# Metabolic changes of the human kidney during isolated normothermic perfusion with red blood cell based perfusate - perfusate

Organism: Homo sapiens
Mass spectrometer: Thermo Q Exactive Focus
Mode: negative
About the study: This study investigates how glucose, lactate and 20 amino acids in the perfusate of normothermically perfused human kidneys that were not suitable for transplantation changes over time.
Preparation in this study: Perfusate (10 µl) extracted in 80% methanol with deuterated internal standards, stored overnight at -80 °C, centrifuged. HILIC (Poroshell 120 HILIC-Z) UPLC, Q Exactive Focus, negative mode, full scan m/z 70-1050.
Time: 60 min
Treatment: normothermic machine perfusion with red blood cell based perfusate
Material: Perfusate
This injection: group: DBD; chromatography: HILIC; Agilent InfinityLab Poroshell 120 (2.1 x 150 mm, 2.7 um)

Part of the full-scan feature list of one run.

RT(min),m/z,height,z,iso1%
2.11,127.076,3.6e4,-,-
2.12,228.963,4.4e4,-,-
2.12,137.072,3.9e4,-,-
2.12,213.149,5.6e4,-,-
2.12,244.137,4.2e4,-,-
2.13,196.903,9.9e4,-,-
2.13,159.048,7.6e4,-,-
2.13,221.081,4.9e4,-,-
2.13,208.845,4.4e4,-,-
2.14,192.911,1.2e5,-,-
2.14,593.478,5.7e4,-,-
2.14,270.798,3.2e4,-,-
2.15,159.155,7.4e4,-,-
2.16,200.806,3.1e4,-,-
2.17,165.092,3.8e4,-,-
2.17,141.923,3.8e4,-,-
2.17,125.900,3.3e4,-,-
2.17,266.803,3.2e4,-,-
2.19,259.028,6.4e4,-,-
2.19,163.076,3.0e4,-,-
2.21,279.960,4.1e4,-,-
2.21,239.092,3.2e4,-,-
2.21,131.061,3.2e4,-,-
2.21,370.169,6.8e4,1,24
2.22,406.146,3.3e4,-,-
2.24,182.856,3.1e4,-,-
2.27,136.863,1.6e5,-,-
2.27,223.110,3.3e4,-,-
2.27,302.066,3.0e4,-,-
2.29,183.934,3.5e4,-,-
2.30,229.020,4.3e4,-,-
2.32,159.076,6.5e4,-,-
2.32,158.090,3.6e4,-,-
2.34,204.976,5.9e4,-,-
2.34,116.080,5.1e4,-,-
2.35,159.049,7.0e4,-,-
2.40,159.050,6.6e4,-,-
2.40,136.898,5.7e4,-,-
2.46,159.076,6.2e4,-,-
2.51,159.157,6.0e4,-,-
2.53,159.076,5.6e4,-,-
2.53,162.934,4.1e4,-,-
2.56,159.049,7.2e4,-,-
2.57,379.002,8.1e4,-,-
2.57,202.051,4.7e4,-,-
2.59,159.050,4.3e4,-,-
2.60,293.054,6.7e4,-,-
2.60,391.133,5.6e4,1,22
2.61,242.176,1.1e5,-,-
2.61,390.140,3.8e4,-,-
2.63,272.883,4.1e4,-,-
2.63,127.040,3.5e4,-,-
2.63,136.898,7.3e4,-,-
2.64,389.137,1.6e5,-,-
2.66,159.076,5.8e4,-,-
2.68,188.075,2.9e4,-,-
2.69,278.153,4.0e4,-,-
2.69,213.017,1.6e5,-,-
2.71,159.048,8.6e4,-,-
2.71,159.157,7.4e4,-,-
2.71,215.014,5.3e4,-,-
2.71,249.063,5.0e4,-,-
2.72,179.035,4.5e4,-,-
2.72,161.106,1.6e5,-,-
2.72,159.049,7.7e4,-,-
2.74,196.082,1.0e5,-,-
2.75,198.079,3.3e4,-,-
2.81,134.854,3.1e4,-,-
2.81,152.035,3.2e4,-,-
2.82,134.936,3.7e4,-,-
2.83,267.073,1.2e5,-,-
2.83,216.961,6.2e4,-,-
2.83,839.330,3.4e4,-,-
2.84,147.045,9.8e4,-,-
2.86,151.061,1.1e5,-,-
2.87,159.157,3.4e4,-,-
2.87,236.096,3.4e4,-,-
2.87,88.012,7.7e4,-,-
2.89,171.004,8.8e4,-,-
2.91,145.087,3.8e4,-,-
2.92,222.080,7.2e4,-,-
2.93,202.928,5.2e4,-,-
2.94,200.931,1.0e5,-,-
2.94,134.854,3.2e4,-,-
2.97,230.990,6.6e4,-,-
2.97,173.001,4.0e4,-,-
2.99,134.852,3.9e4,-,-
3.01,134.937,3.5e4,-,-
3.02,280.042,7.5e4,-,-
3.02,178.859,5.8e4,-,-
3.02,134.989,3.5e4,-,-
3.03,243.062,8.5e4,-,-
3.04,136.898,7.7e4,-,-
3.04,214.021,5.0e4,-,-
3.05,281.036,2.5e5,1,12
3.05,174.059,1.1e5,-,-
3.07,439.969,3.3e4,-,-
3.11,291.209,4.7e4,-,-
3.11,187.002,2.3e5,-,-
3.11,134.854,3.8e4,-,-
